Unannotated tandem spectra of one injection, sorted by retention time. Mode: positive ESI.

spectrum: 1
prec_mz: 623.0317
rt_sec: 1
     Ion m/z           RA
    269.9366          105
    289.9410          109
    331.9505          103
    351.9573          105
    393.9685          159
    413.9755           96
    415.9720          135
    455.9872          187
    475.9895          215
    477.9918          313
    478.9866          121
    540.0037          838
    558.0153          318
    623.0311         1000
$$$$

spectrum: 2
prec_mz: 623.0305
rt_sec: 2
     Ion m/z           RA
    125.9942           96
    311.9452          100
    329.9630           95
    351.9607          110
    353.9541          103
    393.9728          137
    415.9715          122
    455.9842          193
    457.9855           94
    475.9941          249
    477.9881          242
    540.0043          924
    558.0121          279
    623.0317         1000
$$$$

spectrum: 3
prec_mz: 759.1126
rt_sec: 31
     Ion m/z           RA
     96.8636           65
    121.0654          362
    137.1090           45
    138.0911          281
    168.0636           44
    182.1227           64
    204.0832           94
    362.1051           48
    476.1635           71
    541.0067           46
    621.9260           55
    622.0294         1000
    623.0302          229
    625.0316           60
$$$$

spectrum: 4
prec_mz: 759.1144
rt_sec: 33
     Ion m/z           RA
    121.0634          314
    138.0912          236
    168.0698           60
    186.0808           53
    210.0485           78
    232.0916           80
    262.9474           77
    354.1335           89
    370.7652           84
    475.9078           76
    482.8104           80
    622.0300         1000
    623.0226          175
    623.1100           74
$$$$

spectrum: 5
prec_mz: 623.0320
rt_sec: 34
     Ion m/z           RA
    289.9426          140
    333.9541          107
    353.9631           99
    393.9709          205
    395.9664          110
    413.9790          172
    415.9704          124
    455.9841          168
    475.9923          295
    477.9899          411
    540.0076          931
    541.0059          244
    558.0146          407
    623.0326         1000
$$$$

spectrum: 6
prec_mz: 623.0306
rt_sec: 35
     Ion m/z           RA
    168.0004           93
    289.9400          119
    373.9587          104
    393.9693          143
    413.9780          140
    415.9734          128
    455.9854          193
    456.9874           97
    475.9938          125
    477.9890          238
    540.0037         1000
    541.0026          117
    558.0187          296
    623.0316          608
$$$$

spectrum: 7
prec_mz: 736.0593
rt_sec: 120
     Ion m/z           RA
    115.0365          229
    130.9705          122
    249.0561          195
    306.0275          103
    437.8165           99
    494.8749          103
    512.1185          118
    548.7527          113
    588.8837          166
    588.9464          126
    608.8474          126
    632.9589          130
    644.0114         1000
    645.0229          267
$$$$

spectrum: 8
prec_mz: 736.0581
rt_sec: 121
     Ion m/z           RA
    115.0380          210
    134.0320           98
    215.0691           91
    329.1601          109
    337.3610          105
    374.8761          119
    418.1075          118
    449.0219          114
    468.8527           84
    490.8501           84
    494.9677           73
    631.1197          102
    644.0109         1000
    645.0198          139
$$$$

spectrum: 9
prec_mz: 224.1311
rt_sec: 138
     Ion m/z           RA
     90.9070          141
     91.0517          247
    102.0332          132
    112.9972          113
    114.9538          176
    118.9436           97
    128.0478          143
    153.0437          118
    170.0591          139
    179.0619         1000
    180.0512          192
    182.1148          102
    197.0618          146
    199.8707          152
$$$$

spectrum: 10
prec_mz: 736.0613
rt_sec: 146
     Ion m/z           RA
    115.0370          133
    115.0520           82
    159.0750          142
    188.0733           95
    253.0214          135
    363.9987          106
    396.1655           91
    533.7324           83
    600.2161           95
    641.9377           83
    644.0079         1000
    645.0117          328
    650.8022          112
    653.2742           85
$$$$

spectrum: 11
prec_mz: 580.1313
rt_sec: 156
     Ion m/z           RA
    112.0516          668
    136.0615         1000
    200.9967          148
    216.0902          466
    216.1377          146
    219.0112          150
    234.0976          150
    247.0621          136
    297.2280          122
    308.0691          128
    438.2165          154
    492.0758          164
    512.5421          132
    578.1370          130
$$$$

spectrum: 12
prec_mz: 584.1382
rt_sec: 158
     Ion m/z           RA
    112.0516          318
    126.0648           94
    136.0616         1000
    152.0573          113
    161.0599          120
    162.0698           90
    189.0883          126
    208.1409           88
    216.0851          357
    217.0895          108
    232.0852           99
    233.0860           88
    332.0756          191
    492.0684          236
$$$$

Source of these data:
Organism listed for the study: Homo sapiens
Instrument: maXis
Preparation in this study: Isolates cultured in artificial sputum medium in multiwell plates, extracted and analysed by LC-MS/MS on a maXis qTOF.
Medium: artificial sputum medium
Material: culture
Dataset: CF Strains ASM Media
